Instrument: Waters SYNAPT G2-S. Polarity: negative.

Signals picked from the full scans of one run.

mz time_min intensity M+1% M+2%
368.209 8.15 2.1e2 - -
355.245 8.17 2.2e3 - -
295.224 8.17 1.3e3 - -
377.156 8.17 5.9e2 - -
238.115 8.17 2.7e2 - -
638.321 8.19 1.5e3 39 -
443.202 8.19 9.1e2 - -
476.272 8.20 3.0e3 30 -
200.986 8.20 2.6e2 - -
351.177 8.22 1.7e3 23 -
209.084 8.24 2.2e3 - -
393.188 8.24 4.4e2 - -
291.194 8.24 4.3e2 - -
526.030 8.24 3.5e2 - -
345.129 8.24 2.4e2 - -
381.185 8.24 2.3e2 - -
524.271 8.27 1.3e3 - -
953.425 8.27 8.7e2 - -
612.321 8.27 8.4e2 - -
365.193 8.27 7.9e2 - -
349.000 8.27 3.6e2 - -
347.183 8.27 3.1e2 - -
216.852 8.27 2.7e2 - -
361.074 8.27 2.7e2 - -
791.370 8.28 9.1e2 - -
387.089 8.28 6.4e2 - -
955.423 8.28 2.3e2 - -
459.234 8.30 2.1e3 - -
544.258 8.30 1.5e3 - -
794.396 8.30 4.1e2 - -
500.269 8.30 4.0e2 - -
703.274 8.30 3.8e2 - -
225.076 8.30 3.2e2 - -
333.168 8.32 1.9e3 25 -
279.231 8.32 1.8e3 - -
588.324 8.32 1.1e3 - -
632.309 8.34 3.0e3 - -
307.153 8.34 2.2e3 15 -
112.985 8.34 4.6e2 - -
366.196 8.34 2.3e2 - -
